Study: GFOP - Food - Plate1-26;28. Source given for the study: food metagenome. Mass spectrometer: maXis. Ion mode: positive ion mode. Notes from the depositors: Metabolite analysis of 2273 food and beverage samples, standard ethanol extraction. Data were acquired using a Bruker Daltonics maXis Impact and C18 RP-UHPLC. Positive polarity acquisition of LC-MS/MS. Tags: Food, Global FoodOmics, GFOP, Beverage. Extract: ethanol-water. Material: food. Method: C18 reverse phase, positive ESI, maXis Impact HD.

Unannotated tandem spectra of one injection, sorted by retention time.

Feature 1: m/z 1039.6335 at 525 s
m/z (Th) | intensity
--- | ---
273.1811 | 5
291.1943 | 15
349.1979 | 24
713.4253 | 60
714.4252 | 23
1039.6337 | 999

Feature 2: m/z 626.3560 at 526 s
m/z (Th) | intensity
--- | ---
86.0976 | 45
110.0703 | 49
136.0748 | 45
172.0795 | 35
205.1169 | 52
223.1523 | 30
231.1217 | 78
240.2672 | 32
250.1174 | 84
251.1482 | 35
298.2545 | 111
326.2469 | 34
331.9543 | 32
407.1559 | 39
411.3386 | 305
412.3419 | 112
439.3363 | 36
439.3823 | 28
477.9903 | 36
478.1938 | 27
478.9866 | 31
540.0058 | 29
541.0073 | 123
553.3776 | 88
554.3824 | 42
559.0148 | 41
623.0312 | 999
624.0315 | 272

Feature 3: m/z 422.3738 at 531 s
m/z (Th) | intensity
--- | ---
81.0690 | 22
95.0861 | 33
98.9839 | 24
109.1002 | 47
114.0634 | 101
126.0642 | 26
155.0098 | 53
184.0714 | 57
280.3032 | 23
319.3098 | 116
320.3078 | 59
321.3258 | 26
333.3235 | 23
360.2981 | 72
362.3135 | 139
362.3492 | 49
364.3342 | 29
378.3156 | 27
390.3478 | 999
391.3490 | 254
406.3058 | 266
407.3077 | 68
419.3989 | 31
420.3573 | 24
422.3749 | 229

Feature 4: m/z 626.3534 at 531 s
m/z (Th) | intensity
--- | ---
86.0973 | 26
110.0692 | 30
118.0849 | 31
159.1113 | 33
184.0728 | 24
205.1177 | 44
223.1557 | 28
231.1211 | 39
250.1149 | 32
251.1457 | 23
283.2614 | 43
298.2538 | 72
299.2571 | 23
407.1545 | 24
411.3399 | 180
412.3416 | 51
439.3386 | 40
439.3777 | 86
440.3820 | 22
477.9869 | 27
478.9897 | 22
541.0069 | 93
542.0132 | 30
553.3735 | 27
559.0217 | 45
622.0285 | 38
623.0306 | 999
624.0335 | 227

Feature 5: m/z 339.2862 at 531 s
m/z (Th) | intensity
--- | ---
127.0399 | 51
141.1357 | 42
337.3570 | 999
339.2892 | 129

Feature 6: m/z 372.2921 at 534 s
m/z (Th) | intensity
--- | ---
83.0868 | 43
86.0973 | 100
86.9891 | 41
87.0257 | 89
95.0842 | 78
101.0451 | 68
111.1164 | 46
116.0523 | 64
132.0984 | 85
144.0855 | 47
162.0547 | 50
184.0708 | 42
268.2994 | 999
269.3001 | 171
280.2999 | 62
283.2468 | 134
292.3024 | 42
316.2642 | 39
326.2880 | 558
327.2905 | 86
328.2823 | 46
330.2874 | 47
355.2691 | 60
358.2851 | 90
372.2914 | 749

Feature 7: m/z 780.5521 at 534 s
m/z (Th) | intensity
--- | ---
86.0965 | 48
123.1154 | 11
146.9806 | 796
147.9835 | 17
164.9911 | 39
184.0718 | 390
185.0761 | 18
239.2362 | 23
263.2365 | 22
389.3032 | 17
441.2368 | 16
465.2372 | 47
466.2403 | 15
478.3272 | 21
502.3286 | 14
524.3116 | 13
575.5031 | 330
576.5063 | 141
577.5117 | 32
597.4851 | 660
598.4883 | 280
599.4943 | 67
600.4966 | 11
721.4782 | 679
722.4816 | 313
723.4858 | 84
724.4899 | 15
780.5518 | 999

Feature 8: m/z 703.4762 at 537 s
m/z (Th) | intensity
--- | ---
184.0723 | 25
335.2191 | 127
336.2217 | 21
391.2452 | 75
392.2481 | 20
701.4792 | 24
703.4763 | 999

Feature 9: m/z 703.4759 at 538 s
m/z (Th) | intensity
--- | ---
184.0723 | 20
335.2189 | 73
336.2203 | 14
365.3015 | 5
391.2450 | 62
392.2487 | 12
701.4792 | 31
703.4758 | 999

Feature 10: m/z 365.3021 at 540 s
m/z (Th) | intensity
--- | ---
124.0748 | 45
126.0649 | 80
139.0736 | 63
240.2715 | 46
294.3173 | 52
363.3716 | 614
365.3003 | 999

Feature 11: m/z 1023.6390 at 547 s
m/z (Th) | intensity
--- | ---
291.1947 | 11
349.1955 | 25
429.3153 | 12
697.4286 | 40
698.4378 | 13
699.4409 | 9
713.4230 | 22
714.4285 | 9
1021.6213 | 16
1023.6395 | 999

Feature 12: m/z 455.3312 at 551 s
m/z (Th) | intensity
--- | ---
95.0869 | 107
116.0162 | 158
116.0527 | 107
184.0742 | 63
294.3153 | 440
295.3154 | 138
296.2962 | 247
306.3140 | 110
308.2937 | 573
309.3008 | 113
335.2740 | 85
336.2712 | 197
336.2988 | 252
337.2749 | 67
352.3091 | 999
353.3157 | 220
354.2896 | 165
364.3297 | 130
389.3377 | 63
390.3469 | 172
391.3493 | 68
434.3370 | 368
435.3400 | 149
439.2986 | 379
440.3047 | 107
452.3425 | 110
453.4230 | 85
455.3291 | 517
